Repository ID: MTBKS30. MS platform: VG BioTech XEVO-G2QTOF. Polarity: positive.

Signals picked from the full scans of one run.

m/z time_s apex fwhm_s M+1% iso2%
171.152 116 1.2e2 4 - -
201.959 117 2.3e2 10 - -
335.935 117 2.0e2 4 - -
476.125 118 4.1e2 2 - -
346.116 118 1.8e2 5 - -
159.962 118 1.9e2 2 - -
148.061 118 1.7e2 5 - -
291.084 119 3.1e2 4 - -
204.987 119 2.2e2 2 - -
130.009 119 1.8e2 3 - -
251.141 119 1.6e2 5 - -
249.126 119 1.3e2 2 - -
182.985 119 2.8e2 13 - -
132.097 119 1.2e2 2 - -
145.051 119 1.3e2 5 - -
147.031 121 2.2e2 3 - -
201.955 121 1.8e2 4 - -
120.081 121 2.5e2 9 - -
176.091 121 1.6e2 3 - -
154.993 121 2.0e2 4 - -
147.930 121 1.5e2 7 - -
184.983 122 1.7e2 4 - -
99.080 122 1.4e2 2 - -
98.984 122 2.2e2 7 - -
287.982 122 1.3e2 4 - -
163.087 122 4.0e2 5 - -
166.085 122 3.2e2 10 - -
171.991 122 2.5e2 2 - -
110.019 122 2.1e2 3 - -
127.038 122 1.8e2 1 - -
147.032 122 1.4e2 2 - -
145.047 122 1.3e2 3 - -
202.946 123 3.8e2 1 - -
291.954 123 2.3e2 7 - -
156.966 123 2.1e2 11 - -
242.984 123 1.9e2 6 - -
135.066 123 1.8e2 3 - -
89.506 123 1.3e2 3 - -
158.070 123 1.7e2 2 - -
130.006 123 1.7e2 2 - -
371.147 123 2.0e2 2 - -
125.065 123 1.7e2 2 - -
182.986 124 3.4e2 4 - -
308.090 124 2.4e2 3 - -
153.043 124 2.3e2 2 - -
197.056 124 1.3e2 2 - -
303.082 124 3.2e2 4 - -
353.140 124 2.0e2 3 - -
308.084 124 1.8e2 4 - -
159.969 124 1.3e2 2 - -
240.161 125 3.4e2 4 - -
239.177 125 2.3e2 2 - -
149.931 125 1.3e2 7 - -
147.027 125 2.0e2 2 - -
148.061 125 1.9e2 3 - -
154.967 125 1.5e2 7 - -
175.027 125 1.3e2 3 - -
239.174 126 2.7e2 3 - -
171.148 126 2.0e2 3 - -
169.976 126 3.8e2 5 - -
172.580 126 2.8e2 4 - -
182.982 126 3.4e2 2 - -
607.237 126 2.0e2 5 - -
128.948 127 3.6e2 2 - -
210.077 127 3.1e2 4 - -
131.071 127 1.5e2 2 - -
172.577 127 1.4e2 2 - -
603.226 127 2.1e2 6 - -
308.087 127 1.9e2 2 - -
307.083 127 1.8e2 2 - -
538.141 127 3.0e2 3 - -
171.993 127 2.7e2 3 - -
382.174 127 1.7e2 6 - -
113.060 128 2.3e2 2 - -
350.593 128 1.4e2 1 - -
411.073 128 1.3e2 3 - -
147.027 128 2.0e2 4 - -
166.078 128 1.3e2 1 - -
88.111 128 3.7e2 4 - -
127.072 128 3.1e2 5 - -
111.018 128 1.9e2 10 - -
382.188 129 3.0e2 3 - -
182.080 129 1.9e2 5 - -
150.072 129 1.7e2 3 - -
179.033 129 1.5e2 6 - -
114.971 129 1.2e2 12 - -
153.140 129 1.2e2 9 - -
164.040 130 4.2e2 3 - -
467.048 130 4.0e2 4 - -
127.068 130 3.8e2 5 - -
112.018 130 2.2e2 7 - -
148.059 130 2.0e2 6 - -
201.956 130 1.5e2 10 - -
263.104 130 1.4e2 3 - -
242.981 131 3.1e2 6 - -
139.038 131 2.0e2 4 - -
373.112 131 1.6e2 8 - -
345.143 131 1.4e2 4 - -
413.196 132 3.3e2 3 - -
291.951 132 1.6e2 5 - -
186.958 132 4.1e2 6 - -
607.253 132 1.3e2 6 - -
147.030 133 2.2e2 3 - -
147.930 133 1.7e2 6 - -
197.048 133 1.3e2 4 - -
178.049 133 1.6e2 2 - -
265.117 133 1.3e2 6 - -
308.092 133 2.1e2 2 - -
125.065 133 2.1e2 5 - -
232.098 134 3.4e2 4 - -
130.005 134 1.9e2 3 - -
123.045 135 4.2e2 3 - -
138.053 135 3.1e2 3 - -
110.018 135 2.9e2 7 - -
159.962 135 1.7e2 3 - -
199.988 135 2.3e2 3 - -
356.111 136 1.5e2 5 - -
335.943 136 1.3e2 2 - -
103.053 137 3.4e2 4 - -
136.075 137 1.6e2 4 - -
135.068 137 3.6e2 4 - -
111.020 137 2.3e2 6 - -
184.986 137 1.9e2 6 - -
182.963 137 1.6e2 6 - -
129.051 139 2.2e2 6 - -
153.125 139 1.3e2 4 - -
220.061 139 1.3e2 5 - -
110.020 140 3.5e2 11 - -
606.246 140 1.3e2 5 - -
111.985 140 1.2e2 9 - -
237.087 140 4.2e2 4 - -
158.079 140 2.7e2 4 - -
184.982 140 1.9e2 9 - -
192.068 140 2.3e2 2 - -
154.122 140 2.3e2 3 - -
130.009 140 1.9e2 6 - -
201.958 140 1.7e2 9 - -
278.603 140 1.2e2 5 - -
149.931 140 1.2e2 12 - -
147.066 140 1.2e2 2 - -
111.983 141 1.9e2 7 - -
126.037 141 1.8e2 3 - -
158.068 141 1.2e2 2 - -
589.241 141 1.8e2 6 - -
158.001 141 4.1e2 9 - -
138.999 141 2.7e2 5 - -
163.041 141 2.4e2 1 - -
227.100 141 2.2e2 4 - -
589.251 141 1.6e2 4 - -
112.017 141 1.5e2 8 - -
113.966 141 1.5e2 3 - -
195.122 141 1.4e2 4 - -
130.048 141 1.4e2 7 - -
113.061 141 1.3e2 3 - -
156.962 141 1.3e2 2 - -
114.972 142 1.2e2 3 - -
606.237 142 3.8e2 4 - -
148.061 142 1.7e2 16 - -
113.962 143 2.8e2 3 - -
278.612 143 1.9e2 2 - -
127.074 143 1.7e2 2 - -
171.994 143 2.8e2 9 - -
195.125 143 1.5e2 2 - -
148.064 143 1.3e2 3 - -
157.050 144 1.4e2 7 - -
182.963 144 1.3e2 3 - -
308.096 144 1.2e2 3 - -
158.008 144 1.8e2 3 - -
242.983 144 1.8e2 13 - -
113.058 144 1.3e2 8 - -
128.952 145 3.6e2 2 - -
139.038 145 1.7e2 5 - -
619.259 145 1.2e2 6 - -
371.102 145 2.8e2 6 - -
154.994 145 2.1e2 4 - -
184.988 145 2.0e2 6 - -
98.986 145 1.3e2 2 - -
182.984 145 3.0e2 5 - -
139.003 145 2.8e2 5 - -
373.112 148 2.8e2 6 - -
181.050 148 1.3e2 6 - -
199.989 148 2.0e2 9 - -
603.204 149 1.5e2 2 - -
127.077 149 1.5e2 5 - -
154.968 149 1.4e2 3 - -
709.204 149 1.3e2 6 - -
606.248 149 3.1e2 6 - -
371.091 150 1.4e2 5 - -
110.020 151 3.6e2 7 - -
147.046 151 2.4e2 3 - -
202.947 151 2.4e2 8 - -
154.990 151 2.3e2 2 - -
130.049 151 1.4e2 6 - -
414.177 151 1.2e2 3 - -
199.985 151 1.3e2 5 - -
147.042 151 1.3e2 4 - -
166.085 152 1.5e2 2 - -
111.007 152 1.5e2 2 - -
157.014 152 1.4e2 3 - -
184.977 152 1.4e2 6 - -
182.983 152 2.9e2 4 - -
159.964 152 2.0e2 2 - -
184.984 152 1.7e2 5 - -
153.055 153 2.1e2 6 - -
98.984 153 1.5e2 8 - -
139.076 154 1.4e2 2 - -
154.987 154 1.8e2 4 - -
342.210 154 2.9e2 1 - -
139.004 154 2.6e2 4 - -
195.064 154 1.9e2 4 - -
147.931 155 1.3e2 5 - -
186.964 155 2.0e2 3 - -
135.102 155 2.0e2 4 - -
182.986 155 3.7e2 3 - -
169.089 157 1.3e2 6 - -
113.964 157 2.6e2 5 - -
96.961 157 1.6e2 9 - -
112.018 157 1.5e2 10 - -
171.992 158 3.4e2 12 - -
129.016 158 2.5e2 3 - -
130.008 158 2.4e2 3 - -
182.991 158 1.9e2 1 - -
115.076 158 1.6e2 3 - -
474.108 158 1.7e2 7 - -
238.109 158 2.4e2 3 - -
154.988 158 2.2e2 2 - -
149.931 158 1.6e2 3 - -
158.003 159 3.8e2 10 - -
239.144 159 2.9e2 2 - -
499.114 159 2.5e2 7 - -
804.151 159 2.3e2 7 - -
277.102 159 1.3e2 1 - -
148.058 159 1.3e2 5 - -
206.047 159 1.3e2 2 - -
99.081 159 1.2e2 3 - -
242.138 159 2.5e2 5 - -
137.057 159 2.2e2 6 - -
745.140 159 1.8e2 8 - -
169.972 159 1.6e2 3 - -
323.054 160 3.2e2 4 - -
298.097 160 3.0e2 4 - -
723.175 160 2.9e2 5 - -
89.505 160 1.4e2 9 - -
499.126 161 3.4e2 3 - -
531.110 161 2.7e2 5 - -
801.125 161 2.6e2 3 - -
724.189 161 2.5e2 6 - -
724.215 161 2.1e2 5 - -
142.087 161 2.1e2 7 - -
735.638 161 2.0e2 4 75 -
706.184 162 2.7e2 3 - -
113.962 162 2.5e2 7 - -
235.146 163 2.6e2 5 - -
529.100 163 2.1e2 5 - -
517.144 165 4.2e2 13 - -
156.967 165 2.2e2 5 - -
112.015 165 2.2e2 6 - -
298.206 166 4.0e2 6 - -
691.192 166 3.6e2 3 54 -
171.993 166 3.0e2 23 - -
808.101 166 2.6e2 3 - -
307.168 166 2.5e2 4 - -
98.986 166 1.8e2 5 - -
151.076 166 1.8e2 8 - -
747.180 166 1.4e2 4 - -
290.110 166 1.4e2 2 - -
127.077 166 1.2e2 8 - -
273.058 166 1.5e2 6 - -
157.996 166 1.2e2 6 - -
748.159 166 1.2e2 4 - -
402.574 167 3.2e2 2 31 -
182.992 167 1.6e2 7 - -
176.092 167 1.4e2 6 - -
99.082 167 1.4e2 4 - -
660.165 167 3.2e2 7 - -
308.091 167 1.9e2 9 - -
129.022 168 2.0e2 5 - -
139.004 168 1.3e2 11 - -
295.066 168 1.3e2 3 - -
192.067 168 3.0e2 3 - -
209.092 168 2.6e2 3 - -
413.139 168 2.5e2 3 - -
159.092 168 2.2e2 4 - -
130.052 168 1.9e2 2 - -
711.189 168 1.5e2 4 - -
186.959 169 3.9e2 4 - -
143.042 169 1.2e2 3 - -
660.185 170 2.4e2 3 - -
658.177 170 1.3e2 5 - -
518.131 170 1.4e2 3 - -
801.132 170 1.3e2 7 - -
763.121 171 2.9e2 2 - -
190.083 171 2.3e2 2 - -
660.152 171 1.7e2 4 - -
747.144 172 3.2e2 7 28 -
706.189 172 2.8e2 9 - -
530.253 172 2.3e2 1 - -
181.082 172 2.2e2 2 - -
295.055 172 1.9e2 3 - -
488.128 172 1.7e2 5 - -
174.091 172 1.3e2 6 - -
516.110 172 2.6e2 6 - -
736.154 172 2.0e2 4 - -
660.181 172 1.9e2 5 - -
535.147 172 1.6e2 4 - -
156.964 172 1.4e2 5 - -
184.986 172 1.2e2 16 - -
513.101 173 3.1e2 5 - -
142.087 173 2.1e2 8 - -
531.103 173 1.6e2 5 - -
531.123 173 1.5e2 6 - -
337.096 173 1.4e2 8 - -
469.108 173 1.2e2 4 - -
692.201 174 3.7e2 4 - -
747.158 174 3.1e2 5 - -
182.989 174 2.4e2 7 - -
723.180 174 2.4e2 10 - -
692.170 174 2.3e2 8 - -
726.224 174 2.1e2 6 - -
724.181 174 2.0e2 5 - -
745.137 174 2.0e2 5 - -
694.216 174 1.5e2 4 - -
706.162 175 3.3e2 7 - -
154.987 175 2.2e2 4 - -
518.144 175 1.4e2 8 - -
658.147 176 2.2e2 5 - -
169.087 176 1.7e2 11 - -
721.150 176 1.7e2 7 - -
148.065 176 1.3e2 6 - -
711.200 176 2.4e2 4 - -
147.931 176 1.8e2 8 - -
199.988 176 1.6e2 10 - -
773.201 177 3.6e2 3 - -
513.105 177 1.4e2 2 - -
158.005 177 4.0e2 4 - -
708.206 177 2.2e2 7 - -
467.104 177 1.4e2 3 - -
143.040 177 1.3e2 4 - -
234.136 178 3.4e2 2 - -
705.189 178 2.2e2 3 - -
89.507 178 1.7e2 7 - -
371.095 178 1.4e2 3 - -
169.979 178 3.2e2 10 - -
393.054 178 2.8e2 2 - -
202.948 178 2.7e2 4 - -
169.084 178 1.6e2 9 - -
184.983 178 1.2e2 4 - -
139.039 179 3.4e2 2 - -
135.043 179 2.2e2 2 - -
151.040 179 1.8e2 3 - -
98.985 179 1.7e2 1 - -
370.123 179 1.5e2 2 - -
517.121 179 1.5e2 5 - -
356.107 179 3.5e2 2 - -
129.018 179 3.0e2 2 - -
391.038 179 1.8e2 2 - -
308.094 179 1.3e2 11 - -
327.106 179 2.1e2 4 - -
150.073 179 1.7e2 6 - -
660.182 179 1.4e2 3 - -
113.961 180 1.7e2 4 - -
127.077 180 1.6e2 10 - -
595.247 180 3.7e2 1 - -
159.966 180 1.5e2 3 - -
156.967 180 1.4e2 2 - -
147.046 181 1.2e2 4 - -
595.263 181 2.3e2 4 - -
130.007 181 1.8e2 6 - -
225.148 181 1.3e2 6 - -
130.159 181 4.0e2 4 - -
158.001 181 3.8e2 4 - -
141.958 181 3.0e2 2 - -
154.989 181 2.2e2 4 - -
199.986 181 1.9e2 3 - -
517.134 181 1.8e2 8 - -
497.999 183 2.6e2 11 - -
270.005 183 3.7e2 10 - -
374.074 183 2.0e2 11 - -
148.059 183 1.6e2 5 - -
731.179 184 3.8e2 9 - -
135.043 184 3.2e2 8 - -
543.646 184 2.2e2 5 - -
325.097 184 2.0e2 5 - -
1090.755 185 3.8e2 3 - -
728.667 185 2.9e2 4 - -
708.199 185 2.7e2 4 - -
203.051 185 2.7e2 6 - -
129.055 185 2.5e2 7 - -
288.016 185 2.5e2 9 - -
551.618 185 2.3e2 7 - -
377.082 185 2.1e2 8 - -
157.048 185 1.8e2 8 - -
246.040 185 1.2e2 7 - -
382.060 187 4.1e2 7 - -
111.044 187 3.6e2 8 - -
561.619 187 2.8e2 4 - -
724.193 187 2.2e2 6 - -
762.616 187 1.3e2 7 - -
165.058 188 2.9e2 8 - -
449.037 188 2.4e2 12 - -
